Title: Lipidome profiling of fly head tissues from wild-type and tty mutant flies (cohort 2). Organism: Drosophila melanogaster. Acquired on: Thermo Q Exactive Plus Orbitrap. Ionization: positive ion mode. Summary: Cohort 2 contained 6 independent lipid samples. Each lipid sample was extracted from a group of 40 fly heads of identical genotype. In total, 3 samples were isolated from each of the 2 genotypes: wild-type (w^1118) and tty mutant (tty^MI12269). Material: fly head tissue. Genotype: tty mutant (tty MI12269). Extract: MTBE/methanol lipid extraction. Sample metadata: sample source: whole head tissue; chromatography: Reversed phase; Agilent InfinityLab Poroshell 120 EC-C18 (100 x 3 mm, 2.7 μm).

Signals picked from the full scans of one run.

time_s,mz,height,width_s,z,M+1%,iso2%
376,691.434,1.5e5,15,2,67,-
376,713.447,1.4e5,13,2,67,-
379,647.408,1.5e5,15,2,67,-
379,669.421,1.4e5,16,-,-,-
389,367.235,2.6e5,12,-,-,-
392,331.208,1.3e5,11,-,-,-
394,400.247,4.8e5,15,-,-,-
394,436.316,3.0e5,12,-,-,-
394,451.354,1.5e5,8,-,-,-
394,1144.790,1.4e5,9,-,-,-
395,399.238,2.4e5,15,-,-,-
395,838.615,1.3e6,11,1,59,-
395,491.394,1.0e6,13,-,-,-
395,852.630,1.0e6,11,-,-,-
395,480.243,8.8e5,14,1,28,-
395,789.465,3.6e5,8,-,-,-
395,435.332,2.9e5,13,-,-,-
395,1143.788,1.8e5,7,-,-,-
395,484.310,1.5e5,9,-,-,-
395,393.531,1.4e5,12,-,-,-
397,422.320,6.2e5,14,1,14,-
397,853.634,4.9e5,12,-,-,-
397,492.398,3.5e5,11,-,-,-
397,480.388,3.5e5,15,-,-,-
397,771.546,3.3e5,10,-,-,-
397,407.301,2.3e5,13,-,-,-
397,474.227,2.0e5,13,-,-,-
397,790.469,2.0e5,9,-,-,-
399,854.636,1.9e5,12,-,-,-
399,434.312,1.5e5,15,-,-,-
401,840.621,1.8e5,12,-,-,-
401,730.457,1.6e5,11,-,-,-
405,338.962,2.3e5,58,-,-,-
405,348.966,1.5e5,51,-,-,-
405,317.016,3.1e5,50,-,-,-
405,686.431,1.5e5,13,-,-,-
406,332.994,5.2e5,54,-,-,-
406,436.943,5.1e5,61,-,-,-
406,642.405,1.5e5,11,1,43,-
407,466.175,1.8e5,15,1,22,-
407,518.946,2.8e5,47,-,-,-
408,473.146,3.0e5,22,1,25,-
409,360.956,9.9e5,85,-,-,-
409,354.939,7.6e5,63,-,-,-
409,468.190,3.9e5,26,-,-,-
409,442.960,2.2e5,81,1,17,-
409,370.912,1.3e5,52,-,-,-
409,451.164,1.3e6,16,1,21,3
417,426.306,1.4e5,12,-,-,-
420,382.280,1.4e5,12,-,-,-
423,343.209,1.5e5,11,-,-,-
426,727.463,1.4e5,12,1,32,-
428,327.008,4.5e5,50,-,-,-
428,661.424,1.7e5,13,1,30,-
428,705.450,1.5e5,15,2,74,-
430,683.437,1.6e5,15,-,-,-
430,639.411,1.3e5,15,2,70,-
431,617.398,1.4e5,13,2,51,-
435,312.193,1.6e5,12,-,-,-
435,361.342,1.4e5,12,1,25,-
438,353.078,1.6e5,52,-,-,-
439,338.108,6.9e5,50,-,-,-
439,333.152,2.0e5,48,1,9,-
439,637.274,1.4e5,22,-,-,-
439,624.207,1.7e5,15,1,40,-
440,315.122,9.2e5,52,1,20,2
440,332.149,9.7e5,50,-,-,-
442,402.227,4.7e5,42,-,-,-
443,463.136,3.8e5,12,-,-,-
444,458.181,4.9e5,11,1,26,4
445,329.229,1.4e5,60,1,21,-
446,307.248,1.8e5,52,-,-,-
447,305.303,3.0e5,13,1,12,-
447,307.151,2.3e5,53,-,-,-
450,409.280,2.0e5,12,1,23,-
451,479.359,5.3e5,12,1,29,5
451,493.374,4.5e5,12,1,31,-
451,392.254,3.8e5,12,1,21,-
451,595.162,2.7e5,24,-,-,-
452,575.195,4.8e5,19,1,32,-
453,573.180,6.4e5,24,1,30,-
453,488.165,1.9e5,11,1,15,-
453,465.180,4.9e5,12,1,20,-
454,487.162,7.8e5,12,-,-,-
454,482.206,6.7e5,12,1,20,-
454,552.285,5.6e5,12,1,28,5
454,566.300,3.6e5,12,1,29,-
454,592.222,1.5e5,18,1,38,-
456,419.059,1.9e5,12,1,21,-
456,310.235,1.5e5,13,-,-,-
457,439.044,4.8e5,12,1,20,66
457,663.290,3.3e5,24,1,30,-
458,354.285,2.3e5,45,1,20,-
458,417.062,2.9e5,13,-,-,-
458,852.046,1.9e5,15,-,-,-
458,574.042,1.7e5,13,-,-,-
458,874.059,1.4e5,15,2,53,-
458,588.717,1.3e5,13,-,-,-
461,365.277,2.8e5,18,-,-,-
461,573.707,1.9e5,10,1,21,-
461,488.313,1.0e6,12,1,27,-
461,425.148,6.7e5,11,1,21,8
461,829.531,3.4e5,13,2,83,-
461,851.544,2.2e5,11,1,50,-
461,343.295,1.7e5,18,1,25,-
461,873.557,1.3e5,11,-,-,-
462,432.250,3.7e5,12,-,-,-
462,559.032,1.9e5,11,3,97,-
462,807.518,4.7e5,14,2,91,-
462,404.219,4.6e5,12,1,22,-
462,544.357,2.3e5,9,1,17,-
463,770.481,2.0e5,15,1,50,-
463,787.983,1.3e5,13,2,93,-
463,792.494,1.8e5,13,-,-,-
464,748.468,2.5e5,16,2,89,-
464,530.016,2.0e5,14,3,62,-
464,484.254,4.8e5,17,1,32,-
464,544.691,2.0e5,14,-,-,-
465,785.504,6.4e5,16,2,84,-
465,704.442,3.0e5,15,1,42,-
465,409.237,2.3e5,19,-,-,-
465,726.957,2.1e5,15,-,-,-
465,382.316,1.8e5,38,-,-,-
465,489.209,1.5e5,18,1,25,-
465,792.996,1.4e5,11,-,-,-
465,741.478,1.1e6,13,2,70,-
465,763.491,8.9e5,13,2,77,-
465,431.219,2.7e5,21,-,-,-
465,529.681,2.1e5,15,1,17,-
465,765.969,1.9e5,13,2,80,-
465,323.198,1.3e5,29,-,-,-
466,682.930,2.3e5,15,-,-,-
466,515.006,2.1e5,10,3,92,-
466,370.295,1.8e5,15,-,-,-
466,770.983,1.6e5,15,1,22,-
466,343.224,1.4e5,13,-,-,-
466,726.455,2.6e5,13,-,-,-
466,743.956,2.2e5,12,2,97,-
467,440.277,5.2e5,12,-,-,-
467,302.269,1.8e5,22,-,-,-
467,500.330,1.6e5,11,3,82,-
467,720.970,1.3e5,12,-,-,-
467,682.429,3.4e5,15,-,-,-
467,704.944,2.3e5,13,-,-,-
468,462.258,1.7e5,12,1,29,-
468,700.432,1.7e5,13,-,-,-
468,304.284,3.8e5,18,-,-,-
468,721.943,2.5e5,15,2,68,-
468,337.234,2.1e5,28,-,-,-
469,697.452,1.3e6,15,2,76,-
469,719.465,1.2e6,15,2,76,-
469,616.176,1.2e6,15,1,41,8
469,321.242,5.9e5,12,1,22,-
469,755.476,2.0e5,9,-,-,-
469,675.439,1.2e6,15,2,81,-
469,408.347,3.6e5,13,1,29,-
469,677.917,2.7e5,12,2,72,-
469,422.362,2.6e5,12,-,-,-
469,699.930,2.4e5,13,1,32,-
469,733.463,1.8e5,13,2,94,-
469,310.201,1.7e5,24,-,-,-
469,302.305,1.5e5,15,-,-,-
470,660.416,2.9e5,17,2,76,-
470,712.456,1.5e5,13,2,49,-
471,456.287,1.5e5,10,1,32,-
471,777.489,1.3e5,13,-,-,-
471,676.442,3.8e5,15,-,-,-
471,638.403,2.9e5,16,2,64,-
471,698.179,2.2e5,15,-,-,-
472,653.426,1.2e6,12,2,68,-
472,631.413,9.6e5,15,2,70,-
472,711.449,2.4e5,13,2,61,-
473,398.230,2.8e5,10,1,21,-
473,616.891,1.7e5,15,2,52,-
473,315.156,1.5e5,24,-,-,-
473,634.393,1.5e5,11,-,-,-
473,755.977,1.4e5,13,-,-,-
473,594.376,2.2e5,18,2,63,-
474,655.904,2.2e5,15,2,81,-
475,616.390,2.4e5,17,-,-,-
475,633.891,2.1e5,13,-,-,-
475,689.436,2.1e5,10,2,77,-
475,572.363,1.8e5,17,-,-,-
475,611.878,1.5e5,15,2,72,-
476,302.138,2.8e5,26,-,-,-
476,337.074,2.2e5,13,-,-,-
476,667.424,2.0e5,15,2,72,-
477,609.400,7.8e5,15,2,71,-
477,327.078,4.3e5,21,-,-,-
477,349.059,1.7e5,15,1,22,-
477,645.410,1.7e5,14,2,67,-
477,550.350,1.5e5,16,-,-,-
477,316.321,1.3e6,35,1,20,-
477,307.094,1.0e6,29,1,20,-
478,587.387,5.8e5,13,2,66,-
478,623.397,1.7e5,12,2,59,-
478,565.374,4.8e5,13,2,55,-
478,410.311,1.5e5,13,1,26,-
478,528.337,1.3e5,13,-,-,-
479,313.321,5.1e5,13,1,22,-
479,414.182,1.7e5,20,-,-,-
479,589.865,1.3e5,12,2,62,-
480,300.309,1.6e5,11,-,-,-
480,543.361,3.4e5,15,2,51,-
480,578.382,1.6e5,13,-,-,-
481,325.254,2.6e5,11,-,-,-
481,389.373,1.9e5,10,-,-,-
481,545.271,1.6e5,15,-,-,-
481,521.348,2.3e5,12,2,44,-
481,431.891,1.4e5,20,-,-,-
482,447.914,5.8e5,21,-,-,-
482,445.917,3.0e5,22,-,-,-
482,366.284,1.6e5,10,-,-,-
482,456.864,7.4e5,23,-,-,-
482,453.873,2.4e5,20,-,-,-
482,527.261,1.8e5,16,-,-,-
482,371.240,1.6e5,12,-,-,-
482,556.870,1.5e5,11,2,38,-
483,499.334,1.9e5,8,-,-,-
483,336.261,1.3e5,18,-,-,-
483,451.876,1.3e5,19,-,-,-
484,432.885,1.1e6,22,-,-,-
484,434.882,5.0e5,23,-,-,-
484,468.844,4.4e5,22,-,-,-
484,470.841,3.7e5,23,1,14,46
484,556.368,2.4e5,13,-,-,-
484,840.566,1.5e5,12,-,-,-
485,450.872,1.2e6,22,-,-,-
485,428.891,7.1e5,23,-,-,-
485,534.355,4.0e5,10,2,56,-
485,466.846,2.3e5,21,-,-,-
485,451.908,2.1e5,21,-,-,-
485,458.861,2.0e5,19,-,-,-
486,449.911,4.9e5,22,-,-,-
486,331.187,3.7e5,16,1,20,-
486,639.251,3.1e5,16,1,30,15
486,470.251,2.5e5,17,-,-,-
486,455.870,2.1e5,19,-,-,-
486,307.076,1.4e5,32,-,-,-
486,617.269,1.3e6,17,1,32,-
486,332.331,1.2e6,12,-,-,-
486,578.280,8.1e5,17,-,-,-
486,335.258,5.6e5,19,-,-,-
486,512.343,5.2e5,11,1,19,-
486,447.138,2.4e5,18,-,-,-
486,327.214,2.4e5,40,-,-,-
486,796.540,2.2e5,11,1,40,-
486,377.316,1.8e5,21,-,-,-
486,322.258,1.5e5,17,-,-,-
486,382.113,1.5e5,17,-,-,-
487,315.135,2.0e5,13,1,22,-
487,586.212,1.7e5,16,-,-,-
488,378.323,3.5e5,27,-,-,-
488,512.844,2.7e5,9,-,-,-
488,597.293,1.7e5,12,-,-,-
489,466.292,1.1e6,15,-,-,-
489,612.313,7.9e5,17,1,35,-
489,543.252,7.6e5,16,-,-,-
489,490.329,6.1e5,13,2,60,-
489,388.211,6.1e5,19,-,-,-
489,381.109,5.9e5,18,-,-,-
489,962.624,3.5e5,9,1,51,-
489,707.281,3.4e5,11,1,42,-
489,333.334,3.2e5,12,-,-,-
489,1006.651,2.1e5,11,1,65,-
489,579.282,1.5e5,14,-,-,-
489,564.230,5.2e5,18,1,36,-
489,488.274,3.8e5,15,-,-,-
490,596.290,8.8e5,17,-,-,-
490,445.277,5.4e5,19,1,17,-
490,918.598,5.3e5,12,1,56,17
490,416.242,4.1e5,19,1,28,-
490,752.514,4.0e5,11,1,38,-
490,558.213,3.0e5,16,1,31,-
490,467.296,2.7e5,13,-,-,-
490,574.185,1.6e5,17,-,-,-
490,401.207,1.3e5,12,-,-,-
491,373.313,7.9e5,13,1,10,-
491,468.316,7.7e5,12,2,49,-
491,454.292,1.9e5,12,-,-,-
491,389.214,1.5e5,17,-,-,-
491,318.300,1.4e5,13,-,-,-
491,425.248,1.3e5,17,-,-,-
492,593.269,8.3e5,17,1,28,-
492,874.572,7.5e5,10,-,-,-
492,708.488,6.5e5,11,1,39,11
492,879.527,1.8e5,10,1,43,-
492,507.271,1.6e5,13,1,32,-
493,424.245,6.0e5,16,-,-,-
493,615.251,2.1e5,13,-,-,-
493,310.235,1.5e5,12,-,-,-
493,878.603,1.3e5,12,-,-,-
493,446.303,5.2e5,13,2,56,-
493,519.252,1.5e5,15,-,-,-
493,335.165,1.4e5,15,-,-,-
494,875.575,3.8e5,10,1,30,-
494,394.293,1.6e5,11,1,27,-
494,544.254,1.3e5,14,-,-,-
494,589.211,3.1e5,15,-,-,-
494,498.272,1.4e5,15,-,-,-
494,448.781,1.3e5,8,-,-,-
495,424.290,4.2e5,13,2,45,-
496,664.462,1.1e6,12,-,-,-
496,830.546,8.7e5,11,-,-,-
496,611.192,8.7e5,10,1,35,-
496,676.315,5.6e5,10,-,-,-
496,554.280,5.5e5,17,1,18,-
496,690.331,3.0e5,10,1,44,-
496,835.501,2.4e5,8,1,43,-
496,419.316,1.6e5,20,-,-,-
496,528.374,1.3e5,10,2,52,-
496,606.237,6.4e5,11,1,35,-
496,396.310,1.3e5,11,-,-,-
497,831.549,4.0e5,11,-,-,-
497,665.465,3.7e5,12,1,29,-
497,791.475,3.7e5,10,1,40,-
497,820.598,2.4e5,13,-,-,-
497,402.277,2.2e5,9,2,60,-
497,834.577,2.0e5,11,-,-,-
497,677.319,2.0e5,10,-,-,-
497,843.546,1.8e5,14,-,-,-
498,786.520,1.1e6,12,1,40,-
498,497.270,8.6e5,17,-,-,-
498,518.248,5.7e5,16,-,-,-
498,776.572,3.9e5,13,-,-,-
498,357.261,2.9e5,17,1,23,-
498,335.279,1.7e5,18,-,-,-
498,506.360,1.7e5,10,2,79,-
498,553.700,1.3e5,13,-,-,-
498,378.825,1.9e5,6,-,-,-
499,821.533,2.3e5,12,1,50,-
499,301.177,2.0e5,9,-,-,-
499,483.271,8.5e5,14,1,27,-
499,790.551,3.6e5,9,1,42,-
499,505.253,2.5e5,10,1,24,-
499,762.483,1.6e5,9,-,-,-
500,422.326,1.1e6,12,-,-,-
500,800.022,2.8e5,15,-,-,-
500,777.575,2.3e5,8,-,-,-
501,822.035,2.2e5,11,2,52,-
502,742.493,1.3e6,12,1,40,9
502,308.279,1.2e6,20,-,-,-
502,598.327,8.2e5,8,-,-,-
502,725.349,7.0e5,15,-,-,-
502,732.545,5.5e5,9,-,-,-
502,755.494,5.4e5,15,1,44,-
502,352.305,4.8e5,19,-,-,-
502,747.448,4.4e5,10,1,32,-
502,746.525,4.0e5,9,1,48,-
502,465.260,4.0e5,13,-,-,-
502,799.520,3.5e5,12,1,37,-
502,378.357,3.5e5,18,1,28,-
502,423.329,3.4e5,11,-,-,-
502,529.253,2.4e5,7,-,-,-
502,581.365,2.3e5,11,-,-,-
502,630.191,2.3e5,12,1,54,-
502,625.391,2.2e5,12,1,35,-
502,906.634,2.1e5,7,-,-,-
502,412.341,2.0e5,13,1,29,-
502,484.347,1.8e5,15,-,-,-
502,397.303,1.6e5,11,-,-,-
502,718.959,1.5e5,10,-,-,-
502,451.318,1.4e5,19,-,-,-
502,788.526,1.3e5,9,-,-,-
502,950.660,1.3e5,11,-,-,-
502,339.250,2.3e5,11,-,-,-
503,528.250,6.0e5,12,-,-,-
503,777.507,4.8e5,11,2,73,-
503,599.331,3.6e5,5,1,19,-
503,733.549,1.9e5,13,-,-,-
503,740.972,1.4e5,12,-,-,-
504,492.308,6.6e5,13,-,-,-
504,612.344,4.7e5,11,1,51,-
504,556.281,3.3e5,11,-,-,-
504,309.282,2.4e5,18,-,-,-
504,704.426,1.8e5,12,-,-,-
504,578.416,1.7e5,7,-,-,-
504,514.290,2.8e5,12,1,31,-
504,718.457,1.7e5,15,-,-,-
505,755.995,4.1e5,13,1,21,-
505,368.292,2.5e5,11,-,-,-
505,698.467,8.7e5,14,1,39,11
505,326.377,4.6e5,12,-,-,-
505,702.498,4.6e5,10,1,42,-
505,688.519,4.5e5,15,1,47,-
505,735.958,1.9e5,5,-,-,-
505,484.266,1.6e5,18,-,-,-
506,421.232,5.5e5,13,-,-,-
506,487.188,5.0e5,17,-,-,-
506,659.396,4.3e5,11,1,34,-
506,863.611,1.6e5,15,-,-,-
506,628.425,1.4e5,16,-,-,-
506,697.318,1.4e5,13,-,-,-
507,385.209,1.2e6,15,1,16,-
507,711.467,8.3e5,11,2,53,-
507,599.309,7.2e5,15,-,-,-
507,733.481,5.6e5,11,2,78,-
507,420.308,4.2e5,12,-,-,-
507,502.289,3.5e5,17,1,25,-
507,616.335,1.6e5,17,-,-,-
